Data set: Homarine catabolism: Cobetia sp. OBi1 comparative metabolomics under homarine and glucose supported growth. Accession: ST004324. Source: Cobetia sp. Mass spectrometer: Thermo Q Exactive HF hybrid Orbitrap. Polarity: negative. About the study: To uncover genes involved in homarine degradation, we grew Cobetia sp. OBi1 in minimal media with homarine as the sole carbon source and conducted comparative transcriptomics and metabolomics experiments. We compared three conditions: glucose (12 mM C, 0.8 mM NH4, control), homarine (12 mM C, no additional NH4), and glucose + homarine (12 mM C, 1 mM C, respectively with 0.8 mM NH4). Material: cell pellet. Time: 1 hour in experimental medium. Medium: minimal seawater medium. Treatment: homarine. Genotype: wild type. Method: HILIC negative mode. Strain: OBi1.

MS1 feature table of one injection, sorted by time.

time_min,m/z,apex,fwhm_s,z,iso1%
19.63,212.131,5.9e4,19,-,-
19.63,249.970,3.3e4,69,-,-
19.63,78.972,3.2e4,75,-,-
19.63,99.044,3.1e4,39,-,-
19.63,125.071,3.1e4,31,-,-
19.64,61.017,1.1e5,6,-,-
19.64,143.045,3.3e4,22,-,-
19.64,185.010,3.0e4,24,-,-
19.69,74.993,3.1e5,33,-,-
19.69,87.008,2.0e5,76,-,-
19.69,118.950,3.3e4,36,-,-
19.71,96.976,2.6e5,8,-,-
19.71,198.022,4.1e4,15,-,-
19.73,61.036,5.0e4,24,-,-
19.73,135.038,3.2e4,9,-,-
19.75,235.121,3.3e4,66,-,-
19.76,93.020,7.4e4,15,-,-
19.80,224.915,4.0e4,88,-,-
19.80,61.009,3.8e4,19,-,-
19.83,211.073,3.2e4,9,-,-
19.83,336.898,2.9e4,33,-,-
19.85,114.018,1.6e5,246,-,-
19.85,107.037,6.6e4,73,-,-
19.90,98.966,1.2e5,43,-,-
19.90,414.845,3.2e4,46,-,-
19.90,92.974,3.0e4,42,-,-
19.91,96.976,2.7e5,8,-,-
19.91,143.107,1.2e5,209,-,-
19.91,212.133,5.7e4,16,-,-
19.91,227.043,4.5e4,51,-,-
19.91,118.926,3.0e4,8,-,-
19.93,253.083,4.9e4,25,-,-
19.93,142.962,3.2e4,39,-,-
19.96,115.075,2.4e5,150,-,-
19.96,125.899,7.3e4,68,-,-
19.96,111.008,3.9e4,47,-,-
19.98,61.004,4.3e4,41,-,-
20.00,271.094,5.4e4,39,-,-
20.01,123.030,3.6e4,22,-,-
20.01,119.035,3.5e4,21,-,-
20.05,96.976,2.8e5,33,-,-
20.05,176.941,3.1e4,71,-,-
20.05,155.035,3.0e4,20,-,-
20.05,219.088,3.0e4,29,-,-
20.08,135.038,3.3e4,19,-,-
20.10,61.008,3.8e4,22,-,-
20.12,121.040,3.1e5,64,-,-
20.12,298.914,4.8e4,24,-,-
20.13,93.019,3.8e4,16,-,-
20.15,143.045,3.3e4,16,-,-
20.18,156.996,3.1e4,18,-,-
20.20,141.965,3.6e4,23,-,-
20.22,212.018,5.1e4,10,-,-
20.24,61.009,5.8e4,18,-,-
20.25,61.036,4.8e4,20,-,-
20.32,143.070,3.0e4,41,-,-
20.34,310.878,2.9e4,16,-,-
20.39,174.946,3.4e4,37,-,-
20.39,185.010,2.9e4,33,-,-
20.41,94.994,3.7e4,15,-,-
20.41,121.059,3.5e4,46,-,-
20.41,300.904,3.3e4,48,-,-
20.44,227.046,3.7e4,36,-,-
20.44,139.014,3.2e4,134,-,-
20.48,61.002,1.2e5,10,-,-
20.48,99.055,3.2e4,7,-,-
20.51,91.002,3.0e4,24,-,-
20.53,96.987,3.1e4,45,-,-
20.55,96.976,2.4e5,8,-,-
20.58,185.046,3.3e4,10,-,-
20.58,199.073,3.3e4,60,-,-
20.62,99.019,2.9e5,38,-,-
20.62,65.997,2.1e5,48,-,-
20.62,117.020,6.1e4,10,-,-
20.62,93.019,5.4e4,5,-,-
20.62,156.040,4.3e4,14,-,-
20.62,196.062,3.7e4,43,-,-
20.62,109.003,3.6e4,32,-,-
20.62,137.071,3.1e4,49,-,-
20.62,136.948,3.0e4,68,-,-
20.63,98.966,1.1e5,14,-,-
20.63,96.056,9.6e4,24,-,-
20.63,123.030,3.5e4,22,-,-
20.65,115.075,2.1e5,39,-,-
20.65,155.035,4.1e4,62,-,-
20.65,100.998,3.2e4,44,-,-
20.65,220.083,3.2e4,26,-,-
20.65,237.089,3.1e4,6,-,-
20.65,170.027,3.0e4,10,-,-
20.65,114.055,3.0e4,15,-,-
20.67,61.027,5.2e4,43,-,-
20.67,293.176,5.0e4,49,-,-
20.67,69.016,3.2e4,12,-,-
20.69,93.033,2.8e5,63,-,-
20.69,120.971,7.3e4,87,-,-
20.70,96.976,2.3e5,7,-,-
20.70,135.038,3.2e4,5,-,-
20.70,148.062,3.0e4,26,-,-
20.72,121.040,2.2e5,25,-,-
20.72,93.019,4.8e4,12,-,-
20.74,61.017,1.1e5,18,-,-
20.76,112.998,2.5e5,57,-,-
20.76,320.895,3.3e4,11,-,-
20.76,150.961,3.0e4,7,-,-
20.77,61.001,3.1e5,8,-,-
20.77,212.133,5.4e4,20,-,-
20.77,134.046,3.3e4,16,-,-
20.79,61.009,4.5e4,50,-,-
20.79,238.949,3.9e4,17,-,-
20.79,171.019,3.3e4,81,-,-
20.82,96.976,2.6e5,5,-,-
20.82,354.878,3.5e4,20,-,-
20.82,114.985,3.0e4,76,-,-
20.84,164.065,4.0e4,33,-,-
20.84,284.268,3.1e4,37,-,-
20.88,80.011,1.1e5,118,-,-
20.88,93.019,3.8e4,16,-,-
20.89,99.019,3.0e5,26,-,-
20.89,124.014,3.1e4,11,-,-
20.91,61.027,4.3e4,27,-,-
20.91,243.100,3.8e4,13,-,-
20.91,235.121,3.7e4,13,-,-
20.91,262.904,3.7e4,30,-,-
20.91,352.894,3.7e4,26,-,-
20.91,112.050,3.6e4,23,-,-
20.91,255.100,3.5e4,51,-,-
20.91,163.051,3.1e4,5,-,-
20.91,156.041,3.0e4,12,-,-
20.93,203.093,5.5e4,6,-,-
20.93,107.037,5.3e4,14,-,-
20.93,227.045,4.1e4,25,-,-
20.93,140.034,3.7e4,7,-,-
20.93,190.061,3.7e4,97,-,-
20.93,181.072,3.6e4,46,-,-
20.93,131.043,3.5e4,13,-,-
20.93,153.066,3.4e4,32,-,-
20.93,286.922,3.0e4,47,-,-
20.95,98.966,1.2e5,39,-,-
20.95,61.036,4.8e4,25,-,-
20.95,117.020,4.2e4,7,-,-
20.95,220.084,3.7e4,15,-,-
20.95,211.073,3.5e4,39,-,-
20.95,180.041,3.1e4,38,-,-
20.95,221.068,2.9e4,16,-,-
21.00,230.068,4.0e4,20,-,-
21.00,118.950,3.4e4,14,-,-
21.03,90.970,2.0e5,139,-,-
21.05,125.899,5.4e4,37,-,-
21.07,96.976,2.5e5,12,-,-
21.09,120.971,7.1e4,20,-,-
21.12,212.133,4.5e4,15,-,-
21.14,185.010,3.4e4,45,-,-
21.23,138.066,1.7e5,14,-,-
21.23,117.020,5.3e4,10,-,-
21.23,148.062,3.2e4,8,-,-
21.23,96.027,3.1e4,9,-,-
21.24,99.019,2.9e5,13,-,-
21.24,66.008,2.7e5,7,-,-
21.24,94.003,8.9e4,6,-,-
21.24,156.041,3.7e4,6,-,-
21.24,158.071,3.6e4,123,-,-
21.24,157.908,3.3e4,42,-,-
21.30,158.908,5.2e4,35,-,-
21.30,310.878,3.3e4,65,-,-
21.33,127.050,1.3e5,56,-,-
21.33,93.019,4.2e4,7,-,-
21.35,61.008,3.4e4,15,-,-
21.37,93.033,2.6e5,23,1,7
21.37,107.037,5.9e4,6,-,-
21.37,199.073,3.9e4,25,-,-
21.38,61.002,1.6e5,6,-,-
21.38,61.017,7.7e4,9,-,-
21.38,300.904,3.9e4,48,-,-
21.38,69.016,3.7e4,9,-,-
21.38,154.025,2.9e4,68,-,-
21.40,156.041,4.1e4,21,-,-
21.42,93.019,5.0e4,8,-,-
21.42,215.093,3.4e4,40,-,-
21.43,284.268,3.4e4,16,-,-
21.45,61.001,3.1e5,45,-,-
21.45,119.024,1.9e5,51,-,-
21.45,96.056,1.1e5,27,-,-
21.45,117.020,6.5e4,15,-,-
21.45,162.078,5.4e4,26,-,-
21.45,243.100,5.2e4,17,-,-
21.45,149.054,5.1e4,33,-,-
21.45,169.051,4.7e4,14,-,-
21.45,212.132,4.7e4,22,-,-
21.45,185.046,3.9e4,47,-,-
21.45,219.088,3.6e4,26,-,-
21.45,139.061,3.6e4,27,-,-
21.45,198.022,3.2e4,25,-,-
21.45,119.043,3.1e4,15,-,-
21.45,153.066,3.1e4,16,-,-
21.45,215.068,3.0e4,14,-,-
21.47,108.019,2.8e5,13,-,-
21.47,110.043,1.1e5,106,-,-
21.47,164.082,6.4e4,21,-,-
21.47,134.046,3.3e4,10,-,-
21.47,163.051,3.2e4,7,-,-
21.49,95.060,4.5e4,51,-,-
21.52,121.040,2.8e5,45,-,-
21.52,96.976,2.5e5,10,-,-
21.52,61.002,1.8e5,6,-,-
21.52,98.035,1.3e5,20,-,-
21.52,107.037,6.0e4,7,-,-
21.52,217.072,4.5e4,17,-,-
21.52,211.073,3.9e4,41,-,-
21.52,255.100,3.8e4,35,-,-
21.52,170.046,3.6e4,7,-,-
21.52,110.037,3.3e4,14,-,-
21.52,226.073,3.1e4,7,-,-
21.52,180.041,3.0e4,18,-,-
21.52,188.093,3.0e4,29,-,-
21.54,150.030,1.1e5,47,-,-
21.54,300.904,3.1e4,26,-,-
21.56,123.019,1.2e5,43,-,-
21.56,61.998,1.0e5,22,-,-
21.56,61.009,4.4e4,18,-,-
21.56,93.019,4.3e4,9,-,-
21.59,227.045,3.5e4,9,-,-
21.61,84.044,3.3e4,20,-,-
21.69,218.104,3.6e4,13,-,-
21.69,239.105,3.4e4,14,-,-
21.71,96.976,2.5e5,7,-,-
21.71,78.972,3.3e4,70,-,-
21.75,98.024,2.9e5,4,-,-
21.78,89.013,1.0e5,36,-,-
21.78,122.071,3.8e4,37,-,-
21.80,123.055,3.1e5,157,-,-
21.80,125.035,2.7e5,57,-,-
21.80,138.030,1.4e5,47,-,-
21.80,117.020,7.1e4,8,-,-
21.80,107.037,6.7e4,10,-,-
21.80,232.084,5.1e4,7,-,-
21.80,66.017,3.1e4,13,-,-
21.82,81.045,3.1e5,28,-,-
21.82,111.055,3.1e5,55,-,-
21.82,84.019,1.7e5,41,-,-
21.82,139.050,1.4e5,51,-,-
21.82,94.003,1.3e5,11,-,-
21.82,98.035,1.2e5,18,-,-
21.82,104.024,9.9e4,40,-,-
21.82,141.029,8.2e4,8,-,-
21.82,119.035,4.5e4,57,-,-
21.82,96.032,3.6e4,13,-,-
21.82,178.073,3.1e4,8,-,-
21.82,206.068,3.0e4,16,-,-
21.87,154.061,7.6e4,56,-,-
